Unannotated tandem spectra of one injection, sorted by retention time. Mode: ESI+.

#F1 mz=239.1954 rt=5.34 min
105.035:158 135.117:337 147.081:337 211.200:379 219.973:168 221.199:284 223.166:294 237.114:273 237.143:999 237.184:579

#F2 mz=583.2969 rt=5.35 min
100.091:741 121.103:666 217.142:606 227.120:772 233.116:681 246.135:772 281.221:832 310.167:681 317.192:636 353.211:757 395.208:711 416.241:787 541.069:620 542.348:651 548.246:666 565.312:908 569.346:620 581.315:999

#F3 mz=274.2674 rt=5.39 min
111.117:559 128.944:583 141.090:523 189.042:714 209.121:523 211.201:999 212.240:523 232.036:559 234.934:547 236.144:571 237.173:535 240.128:547 251.126:535 256.260:963 257.148:535 257.228:535 257.273:987 272.233:583

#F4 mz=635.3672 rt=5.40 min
163.114:557 165.054:696 186.992:999 207.093:670 227.142:569 233.159:645 263.125:620 284.032:569 326.160:582 334.228:872 503.322:721 518.319:569 527.330:683 578.200:645 624.351:569 626.292:645 631.778:746 633.356:860

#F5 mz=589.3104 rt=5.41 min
213.112:470 227.128:775 228.128:379 346.188:283 383.206:865 397.219:534 398.223:374 401.215:812 402.222:353 415.231:999 535.295:513 536.291:310 553.301:876 569.390:289 571.308:732 572.308:726 572.346:401 589.309:374

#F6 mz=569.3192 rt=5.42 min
123.034:171 153.092:162 155.103:179 158.074:166 171.107:171 199.095:191 220.153:229 245.091:171 278.212:171 283.151:233 303.134:166 385.273:208 401.273:250 414.295:166 447.246:191 566.416:221 567.343:787 569.324:999

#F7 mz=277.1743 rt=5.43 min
107.105:718 163.106:613 193.047:683 212.913:403 229.991:754 231.909:508 232.221:543 257.269:999 259.047:526 259.127:508 267.817:386 274.836:315 275.157:911

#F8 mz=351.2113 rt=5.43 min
106.078:274 141.021:250 175.079:297 177.094:274 180.108:387 197.187:232 208.016:238 233.117:250 233.184:244 239.163:232 269.119:238 291.066:274 299.682:303 314.307:238 331.304:274 349.202:600 349.229:315 351.212:999

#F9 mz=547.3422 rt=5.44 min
127.080:404 129.019:359 133.104:397 147.111:351 193.149:420 227.133:381 245.135:801 359.251:640 371.241:397 387.240:999 388.242:488 409.742:359 465.193:366 526.996:435 529.338:450 530.250:374 544.794:427 545.291:359

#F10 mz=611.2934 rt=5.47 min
137.165:786 147.110:720 175.037:720 189.113:901 213.114:737 225.109:999 245.059:786 351.213:819 361.148:737 369.192:737 379.226:737 412.967:720 455.181:720 501.889:802 561.311:901 579.780:720 608.307:917 608.368:753

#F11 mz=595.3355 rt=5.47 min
122.095:698 191.165:729 205.076:650 207.136:745 220.117:682 231.142:650 245.147:824 337.277:840 351.258:698 365.226:666 379.187:682 383.213:793 391.860:682 407.232:713 478.295:698 572.109:999 591.310:666 593.820:840

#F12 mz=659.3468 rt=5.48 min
172.105:562 175.074:586 227.126:620 228.132:562 339.114:746 353.215:609 375.217:597 380.424:574 389.967:804 450.746:643 453.258:666 569.323:609 606.581:620 623.346:999 641.356:712 656.321:551 656.400:562 657.360:689

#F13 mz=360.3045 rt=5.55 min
84.116:248 161.134:418 163.075:319 175.135:290 179.796:290 202.128:305 213.070:347 223.170:276 226.210:276 227.217:312 229.077:340 241.215:999 242.234:297 249.136:290 279.286:326 296.062:312 319.195:234 343.254:312

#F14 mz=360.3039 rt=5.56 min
137.130:212 157.100:139 221.090:179 225.035:167 233.071:143 241.217:314 242.216:220 250.136:147 303.196:208 308.183:204 313.094:175 313.954:147 317.143:151 338.301:171 343.276:151 357.071:171 358.222:151 360.308:999

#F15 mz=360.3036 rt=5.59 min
123.082:892 135.050:785 163.075:660 171.146:874 172.106:749 173.110:839 187.006:910 227.206:910 227.913:678 229.192:999 232.094:856 246.155:749 273.025:785 295.767:624 336.722:553 342.160:642 358.213:839 358.236:732

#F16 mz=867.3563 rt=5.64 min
93.870:193 159.087:216 178.063:193 235.072:193 292.824:193 299.748:244 333.214:189 362.099:207 438.205:258 446.308:203 453.168:999 455.164:189 483.013:189 526.193:189 526.681:207 579.321:212 678.373:193 865.448:221

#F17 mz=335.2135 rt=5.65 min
77.871:890 139.114:999 150.058:654 201.049:708 205.084:708 209.100:636 224.924:763 237.167:745 240.202:690 247.133:853 255.151:999 257.142:818 262.993:763 265.115:981 278.173:654 284.093:727 319.210:890 333.205:836

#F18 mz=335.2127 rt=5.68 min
105.068:407 127.120:442 191.100:292 203.233:301 212.075:327 223.137:389 227.202:424 243.141:495 266.136:354 269.815:310 273.120:301 277.174:398 290.221:354 295.839:354 301.311:327 319.395:345 333.163:380 333.200:999

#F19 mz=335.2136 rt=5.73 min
95.892:646 142.921:675 171.107:529 177.086:646 195.800:500 210.114:705 237.041:514 243.206:602 253.139:514 266.133:617 283.040:808 291.126:793 316.052:749 319.188:617 320.038:514 333.163:573 333.203:999 333.320:661

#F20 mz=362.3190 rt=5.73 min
132.103:415 153.109:396 180.076:368 213.253:386 217.139:415 227.192:848 255.235:358 279.162:368 295.182:377 296.277:330 299.083:368 308.298:377 322.117:386 343.248:424 344.298:349 344.324:339 355.148:368 360.314:999

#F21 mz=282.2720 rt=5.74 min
109.098:851 113.981:777 131.071:813 145.094:832 149.140:518 163.146:851 169.043:666 178.841:629 197.019:999 210.244:924 214.925:314 233.959:555 261.111:703 263.157:647 263.186:536 265.228:462 267.204:832 267.245:592

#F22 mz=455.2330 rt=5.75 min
129.026:429 147.079:289 172.142:310 179.169:359 220.079:267 245.078:274 258.051:338 281.208:310 282.093:274 288.210:317 296.154:253 377.220:528 399.250:394 422.330:289 438.233:310 452.327:274 453.246:563 455.237:999

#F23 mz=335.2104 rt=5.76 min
88.955:556 97.104:828 130.159:656 151.091:414 207.030:471 222.186:671 225.109:642 228.800:685 266.318:585 285.328:671 289.143:656 306.191:556 307.233:642 320.220:528 330.396:485 333.097:442 333.134:528 333.205:999

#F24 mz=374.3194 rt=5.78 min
109.104:189 131.016:148 223.125:234 249.152:189 255.232:999 256.234:275 257.247:173 263.118:164 277.171:222 311.223:164 316.806:160 319.188:169 337.229:173 354.173:156 358.313:148 364.705:206 369.223:185 372.314:201

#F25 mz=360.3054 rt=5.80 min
109.108:83 169.165:94 186.000:76 201.150:78 217.146:85 233.104:83 241.233:97 255.232:144 256.221:120 257.151:102 257.882:82 276.154:99 284.995:87 301.220:83 343.258:78 344.256:97 358.305:83 360.310:999

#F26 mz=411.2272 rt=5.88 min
132.891:309 143.104:357 156.995:301 194.094:309 209.178:325 228.078:325 228.232:390 240.103:382 240.165:325 259.211:422 296.226:366 311.115:349 343.181:325 366.174:366 369.143:439 391.206:309 398.229:455 409.198:999

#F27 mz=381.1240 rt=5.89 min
111.025:280 121.063:220 123.089:260 177.121:260 224.131:190 255.166:215 279.702:200 294.003:210 297.282:200 311.128:215 312.144:205 334.148:255 343.128:405 361.095:190 370.701:205 374.308:225 379.247:999 379.311:265

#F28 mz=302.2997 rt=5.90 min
104.878:84 116.878:80 153.121:84 167.933:134 225.166:84 229.156:100 243.101:106 249.253:86 252.272:90 254.279:94 255.288:82 267.289:80 284.293:999 285.297:217 286.299:94 299.276:116 300.293:251 302.303:207

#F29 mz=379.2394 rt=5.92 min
153.094:653 214.852:512 231.200:704 243.818:589 261.082:512 279.123:563 281.195:679 301.763:615 311.124:999 311.162:807 342.197:538 351.224:589 352.150:640 352.299:525 359.128:756 361.260:577 377.240:871 379.242:999

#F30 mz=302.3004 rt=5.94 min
92.057:106 109.101:119 136.857:111 209.123:125 240.270:167 241.276:101 249.859:122 253.114:95 254.281:225 255.286:98 266.282:183 280.148:103 283.275:117 284.295:999 285.302:366 300.286:172 300.323:130 302.301:321

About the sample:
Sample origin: Homo sapiens
Acquired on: maXis
Method: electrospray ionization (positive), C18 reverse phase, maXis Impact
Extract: ethanol-water (1:1)
Material: skin swab
Clinical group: healthy
Title: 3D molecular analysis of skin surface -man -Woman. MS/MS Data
